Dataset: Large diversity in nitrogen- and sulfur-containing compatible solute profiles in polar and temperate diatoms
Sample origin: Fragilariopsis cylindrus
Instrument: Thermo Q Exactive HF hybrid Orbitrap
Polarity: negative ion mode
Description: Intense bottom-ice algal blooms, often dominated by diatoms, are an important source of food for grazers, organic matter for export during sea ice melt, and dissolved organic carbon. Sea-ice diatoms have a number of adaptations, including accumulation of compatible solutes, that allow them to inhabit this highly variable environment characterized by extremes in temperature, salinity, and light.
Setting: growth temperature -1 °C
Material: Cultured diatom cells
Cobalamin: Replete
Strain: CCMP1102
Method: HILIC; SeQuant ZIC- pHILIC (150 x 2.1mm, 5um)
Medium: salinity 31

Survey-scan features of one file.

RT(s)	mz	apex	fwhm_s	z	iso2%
568	92.927	2.1e6	81	-	-
568	61.987	1.7e6	6	-	-
569	132.867	9.7e5	50	-	-
570	124.990	1.1e6	13	1	7
571	61.987	1.6e6	6	-	-
575	70.945	1.3e6	32	-	-
575	72.942	1.3e6	22	-	-
578	61.987	1.6e6	4	-	-
578	216.043	1.3e6	14	1	-
579	98.966	3.2e6	67	-	-
580	180.066	7.9e6	14	1	-
581	124.990	9.3e5	4	-	-
582	167.013	4.3e7	15	1	4
582	96.969	8.0e6	71	1	1
583	224.972	1.0e6	9	-	-
584	357.016	9.3e5	8	-	-
585	129.018	2.4e7	13	1	-
585	163.024	2.7e6	15	1	-
585	85.028	2.1e6	13	1	-
585	103.003	9.5e5	14	-	-
586	191.019	1.3e7	13	1	1
586	106.040	5.4e6	16	1	-
586	165.040	1.8e6	11	1	-
587	135.029	4.7e7	17	1	1
588	383.047	1.6e6	5	1	-
588	75.008	8.5e5	20	-	-
590	60.008	1.5e6	96	-	-
591	61.000	9.0e5	11	-	-
592	61.987	1.8e6	14	-	-
592	83.024	1.6e6	10	-	-
592	109.040	1.3e6	13	-	-
592	60.983	8.7e5	9	-	-
592	65.013	8.3e5	4	-	-
593	96.969	1.4e6	15	-	-
595	107.035	1.7e6	16	-	-
595	132.056	9.6e5	13	-	-
605	107.035	2.0e6	5	-	-
607	115.003	2.3e6	15	1	-
607	164.038	9.1e5	13	-	-
608	279.155	1.0e6	12	-	-
610	278.151	6.3e6	14	-	-
610	175.061	1.8e6	19	-	-
610	60.983	1.2e6	23	-	-
610	61.000	8.1e5	16	-	-
611	245.043	2.4e7	11	1	2
613	71.013	1.3e6	16	-	-
614	288.157	3.6e6	11	-	-
614	258.183	9.2e5	14	1	-
616	124.990	8.9e5	3	-	-
619	132.056	1.7e6	5	-	-
623	244.167	8.1e6	21	1	-
624	249.022	5.6e6	12	-	-
624	60.983	1.2e6	10	-	-
624	273.121	7.9e5	22	-	-
624	499.052	7.7e5	13	-	-
625	124.006	1.6e8	16	1	5
625	79.956	4.6e6	15	-	-
625	195.051	4.2e6	18	-	-
625	125.006	1.2e6	15	-	-
626	60.983	1.2e6	9	-	-
628	106.040	8.0e6	8	-	-
628	65.013	1.7e6	5	-	-
628	145.051	9.6e5	9	-	-
634	165.040	2.2e6	16	1	-
634	80.964	8.5e5	359	-	-
635	61.001	9.2e5	10	-	-
636	60.983	1.3e6	14	-	-
637	118.050	2.9e6	8	-	-
637	61.987	2.8e6	18	-	-
637	297.973	2.2e6	8	-	-
638	271.004	1.1e6	9	-	-
639	375.950	1.2e6	6	1	17
640	96.976	1.2e6	17	-	-
641	61.001	1.1e6	8	-	-
641	60.983	8.6e5	5	-	-
642	154.947	4.6e6	14	-	-
642	232.925	2.1e6	10	-	-
642	95.979	2.0e6	24	-	-
642	208.934	1.5e6	11	-	-
642	310.903	8.6e5	8	1	-
643	94.979	3.5e7	26	-	-
643	172.957	1.1e7	12	-	-
643	76.969	4.9e6	26	-	-
643	173.957	9.3e5	14	1	-
643	194.905	7.8e5	17	-	-
644	116.927	8.3e5	18	-	-
646	107.035	2.4e6	6	-	-
646	145.051	1.2e6	5	-	-
647	61.987	2.7e6	26	-	-
648	276.139	1.5e6	14	1	8
648	61.000	1.3e6	64	-	-
651	165.019	7.8e6	14	1	-
652	106.040	8.9e6	20	-	-
652	121.028	2.8e6	14	1	-
652	83.024	2.2e6	4	-	-
652	109.040	2.0e6	24	-	-
652	91.029	1.4e6	20	-	-
652	65.013	1.1e6	4	-	-
653	436.089	1.9e6	17	-	-
654	262.123	3.4e7	14	1	5
654	241.012	2.7e6	11	1	-
654	525.254	2.0e6	11	1	13
655	132.056	1.2e6	20	-	-
655	442.187	9.3e5	14	1	-
658	154.061	1.3e6	18	-	-
661	155.058	2.5e6	17	1	-
664	88.039	7.4e6	13	1	-
664	244.167	1.3e6	13	1	-
664	60.983	1.2e6	5	-	-
668	60.982	9.3e5	6	-	-
669	60.983	1.1e6	8	-	-
672	132.066	2.2e6	12	1	-
673	230.151	1.4e7	14	1	-
673	404.117	1.1e6	13	-	-
674	61.115	7.7e5	13	-	-
675	60.984	1.1e6	4	-	-
677	118.050	4.7e6	14	-	-
678	131.045	4.3e6	16	1	-
679	113.035	7.7e5	17	-	-
681	145.061	2.0e7	14	1	-
681	61.000	1.2e6	33	-	-
681	127.050	1.8e6	13	1	-
681	313.113	7.8e5	12	-	-
682	319.027	9.4e5	15	1	-
683	241.012	8.1e5	11	-	-
684	107.035	1.7e6	15	-	-
684	83.024	1.3e6	16	-	-
688	61.001	1.1e6	5	-	-
690	188.056	3.5e6	12	1	-
690	60.983	1.2e6	10	-	-
691	171.006	1.3e6	11	-	-
691	318.096	9.8e5	13	-	-
695	191.019	1.7e6	40	-	-
695	129.018	1.3e6	42	-	-
695	87.008	9.8e5	41	-	-
697	104.034	2.4e6	8	1	-
699	164.071	3.6e6	10	1	-
699	346.056	3.5e6	15	1	-
699	351.041	2.5e6	14	1	-
699	65.013	9.5e5	5	-	-
700	106.040	7.9e6	4	-	-
700	107.035	2.7e6	5	-	-
700	132.056	1.5e6	4	-	-
700	91.029	1.3e6	5	-	-
700	145.051	9.8e5	4	-	-
702	344.006	1.1e6	11	-	-
705	60.983	1.3e6	20	-	-
706	353.150	4.1e6	13	-	-
708	317.055	6.4e7	13	1	4
708	671.213	9.5e5	10	-	-
708	62.996	7.8e6	708	-	-
708	500.203	3.5e6	13	1	-
709	146.045	1.4e8	14	1	1
709	102.055	1.8e7	14	1	-
710	128.034	2.6e7	14	1	-
710	168.027	1.3e6	15	-	-
712	329.031	1.3e6	12	1	-
713	291.084	1.6e6	10	1	-
714	315.081	1.6e6	15	-	-
714	488.163	8.5e5	12	-	-
719	214.048	8.5e5	12	-	-
719	109.040	1.8e6	5	-	-
719	301.066	9.7e5	10	-	-
722	132.029	4.5e7	14	1	-
722	115.003	7.9e5	14	-	-
723	88.039	5.3e6	14	-	-
723	287.050	1.7e6	11	1	-
725	61.000	1.2e6	27	-	-
727	294.146	4.5e6	14	1	-
728	60.983	1.2e6	9	-	-
729	65.013	8.4e5	10	-	-
730	121.043	9.8e6	10	1	1
730	171.015	2.0e6	12	-	-
730	147.029	1.8e6	28	-	-
731	117.018	4.0e6	10	1	-
732	145.013	1.1e7	10	1	-
732	101.023	4.0e6	11	1	-
733	131.082	8.4e5	14	-	-
734	193.071	4.7e6	18	1	-
734	107.035	3.2e6	6	-	-
734	145.051	1.5e6	6	-	-
734	131.035	9.5e5	6	-	-
734	61.115	8.3e5	9	-	-
741	61.001	8.7e5	7	-	-
744	61.987	2.0e6	62	-	-
747	323.029	2.5e6	12	1	-
749	60.983	1.0e6	13	-	-
752	61.000	1.2e6	67	-	-
753	165.019	3.3e6	11	1	-
753	216.135	1.1e6	12	1	-
757	278.118	1.8e6	14	1	-
757	145.051	9.7e5	7	-	-
758	353.150	6.5e6	13	-	-
758	352.146	7.7e5	16	-	-
759	83.024	1.5e6	8	-	-
759	61.115	7.9e5	6	-	-
760	106.040	7.5e6	13	-	-
760	109.040	2.0e6	7	-	-
763	60.983	1.2e6	11	-	-
763	65.013	8.3e5	11	-	-
765	133.013	2.3e7	14	1	1
765	115.003	1.5e6	14	-	-
771	60.983	1.2e6	15	-	-
772	232.130	1.3e6	15	1	-
773	246.146	2.2e6	23	-	-
775	145.051	9.9e5	6	-	-
777	90.970	1.1e6	91	-	-
781	106.040	9.4e6	4	1	-
781	107.035	3.2e6	4	-	-
781	132.056	2.1e6	4	-	-
781	83.024	1.8e6	5	-	-
781	145.051	1.5e6	4	-	-
781	91.029	1.4e6	8	-	-
781	131.035	1.0e6	4	-	-
781	65.013	1.0e6	3	-	-
781	92.024	1.0e6	4	-	-
781	130.040	8.9e5	4	-	-
781	120.056	8.7e5	4	-	-
781	136.051	8.6e5	7	-	-
781	90.009	7.9e5	6	-	-
781	121.051	7.9e5	4	-	-
781	122.035	7.9e5	5	-	-
782	259.023	1.3e6	26	-	-
785	106.040	8.0e6	5	-	-
788	60.983	1.0e6	6	-	-
790	61.001	1.3e6	14	-	-
791	146.045	1.3e6	4	-	-
792	273.157	2.6e6	14	1	-
793	60.983	1.1e6	17	-	-
794	301.163	1.9e7	13	1	1
794	133.013	2.5e6	15	-	-
794	171.991	2.3e6	11	-	-
795	65.013	9.3e5	4	-	-
796	302.147	1.4e6	13	1	-
800	259.141	4.5e7	13	1	1
801	519.290	2.0e6	10	1	7
802	232.130	1.1e6	11	1	-
804	260.126	3.6e6	9	1	-
805	61.001	9.7e5	6	-	-
807	149.008	1.3e6	13	-	-
807	357.109	1.0e6	7	1	-
809	106.040	9.7e6	4	1	-
809	107.035	3.3e6	4	-	-
809	132.056	1.9e6	4	-	-
809	98.955	1.6e6	4	-	-
809	145.051	1.4e6	4	-	-
809	131.035	1.1e6	4	-	-
809	120.056	8.8e5	4	-	-
809	121.051	8.1e5	5	-	-
809	157.051	8.1e5	4	-	-
815	140.976	1.2e7	8	-	-
815	95.983	7.1e6	8	-	-
815	60.983	1.2e6	35	-	-
816	259.023	1.8e6	10	-	-
816	61.115	8.6e5	47	-	-
817	106.040	7.0e6	10	-	-
817	83.024	1.5e6	10	-	-
817	91.029	1.3e6	10	-	-
818	60.869	9.0e5	9	-	-
819	131.035	8.0e5	6	-	-
819	68.013	7.7e5	7	-	-
822	96.713	1.2e6	11	-	-
822	97.205	1.0e6	7	-	-
824	195.927	3.8e6	17	-	-
824	174.937	1.3e6	26	-	-
824	61.000	1.2e6	17	-	-
824	96.959	1.5e9	17	1	5
824	194.927	2.5e8	17	1	9
824	79.956	6.3e6	17	-	-
824	216.909	3.6e6	24	-	-
824	176.916	2.7e6	16	-	-
824	60.008	1.7e6	573	-	-
824	330.842	1.6e6	16	-	-
826	292.895	1.2e6	10	-	-
827	97.958	1.1e7	18	-	-
828	109.040	2.1e6	7	-	-
828	176.997	2.1e6	5	-	-
829	106.040	7.4e6	5	-	-
829	107.035	2.5e6	5	-	-
829	96.941	1.8e6	9	-	-
829	83.024	1.7e6	5	-	-
829	145.051	1.1e6	7	-	-
829	91.029	1.1e6	6	-	-
829	132.056	1.1e6	5	-	-
829	65.013	9.6e5	6	-	-
829	92.024	8.4e5	7	-	-
831	128.034	8.6e5	25	-	-
832	60.992	7.1e8	707	-	-
833	97.205	1.2e6	12	-	-
833	96.713	1.1e6	5	-	-
836	61.995	1.1e7	707	-	-
837	152.917	7.7e5	21	-	-
838	61.996	1.0e6	709	-	-
839	60.983	1.3e6	26	-	-
841	118.941	1.2e6	31	-	-
842	83.024	1.9e6	10	-	-
846	88.987	7.0e6	23	-	-
847	106.040	6.2e6	13	1	-
847	107.035	2.4e6	9	-	-
847	145.051	9.3e5	10	-	-
847	90.970	8.4e5	10	-	-
852	111.008	2.6e6	16	1	-
853	191.019	2.4e7	16	1	-
855	611.145	9.8e5	13	1	12
862	94.980	2.9e6	11	-	-
862	60.984	1.1e6	6	-	-
864	165.040	2.0e6	51	-	-
865	60.983	7.7e5	6	-	-
866	65.013	1.0e6	5	-	-
868	60.983	1.2e6	25	-	-
870	209.030	1.4e6	52	-	-
874	94.980	3.0e6	12	-	-
877	94.979	3.0e6	7	-	-
877	61.000	1.4e6	92	-	-
878	61.115	8.5e5	7	-	-
881	60.983	1.3e6	11	-	-
883	106.040	7.3e6	5	-	-
883	83.024	1.6e6	4	-	-
883	145.051	1.4e6	4	-	-
883	65.013	8.6e5	7	-	-
883	131.035	8.4e5	4	-	-
884	212.075	4.4e7	707	1	-
886	94.979	3.0e6	6	-	-
888	194.927	2.1e6	4	-	-
890	116.927	1.3e6	49	-	-
894	61.001	1.1e6	15	-	-
895	109.040	2.4e6	5	-	-
895	107.035	2.3e6	9	-	-
895	83.024	2.3e6	4	-	-
895	65.013	8.4e5	3	-	-
896	60.983	1.2e6	8	-	-
901	94.980	3.1e6	44	-	-
903	61.002	8.4e5	7	-	-
908	502.264	8.6e5	23	-	-
911	65.013	1.3e6	6	-	-
911	60.983	1.2e6	6	-	-
911	68.013	1.0e6	7	-	-
912	61.115	8.0e5	16	-	-
913	106.040	8.7e6	21	-	-
913	107.035	2.7e6	6	-	-
913	148.051	1.0e6	10	-	-
913	136.051	9.8e5	6	-	-
915	131.035	9.8e5	11	-	-
915	121.051	8.5e5	10	-	-
918	60.983	1.3e6	16	-	-
922	61.000	1.3e6	38	-	-
926	83.024	3.1e6	4	-	-
926	92.024	1.0e6	4	-	-
931	60.983	1.2e6	11	-	-
938	107.035	2.4e6	4	-	-
941	94.979	2.7e6	12	-	-
941	61.001	1.2e6	5	-	-
942	209.009	1.9e6	12	-	-
942	60.983	1.1e6	4	-	-
942	165.019	9.5e5	12	-	-
946	107.035	2.5e6	8	-	-
946	65.013	1.9e6	4	-	-
946	60.984	1.2e6	9	-	-
946	68.013	1.1e6	12	-	-
946	148.051	1.0e6	12	-	-
946	92.024	8.9e5	12	-	-
946	122.035	8.4e5	12	-	-
947	94.979	2.7e6	5	-	-
952	145.051	1.4e6	5	-	-
952	65.013	1.1e6	5	-	-
952	68.013	1.1e6	5	-	-
952	148.051	9.6e5	5	-	-
952	82.029	9.6e5	5	-	-
952	163.062	9.4e5	5	-	-
952	60.983	8.2e5	12	-	-
953	94.979	2.7e6	7	-	-
953	91.029	1.4e6	6	-	-
956	60.983	1.3e6	19	-	-
958	106.040	1.0e7	5	1	-
958	83.024	3.7e6	4	-	-
958	109.040	2.8e6	5	1	-
958	65.013	1.8e6	4	-	-
958	68.013	1.2e6	4	-	-
958	92.024	1.2e6	4	-	-
958	136.051	1.1e6	4	-	-
958	121.051	1.1e6	4	-	-
958	148.051	1.0e6	4	-	-
958	122.035	9.1e5	4	-	-
958	120.056	8.9e5	4	-	-
958	66.009	8.4e5	5	-	-
960	94.979	2.8e6	4	-	-
963	131.082	2.0e7	24	1	-
963	61.001	1.2e6	11	-	-
965	132.056	2.0e6	12	-	-
965	118.040	1.1e6	7	-	-
965	134.035	9.6e5	8	-	-
965	130.040	9.1e5	7	-	-
965	171.067	8.0e5	16	-	-
967	94.979	2.9e6	7	-	-
971	61.001	1.1e6	6	-	-
975	94.979	2.7e6	8	-	-
977	92.024	8.2e5	6	-	-
977	136.051	7.7e5	8	-	-
978	94.979	2.6e6	14	-	-
979	60.983	1.2e6	14	-	-
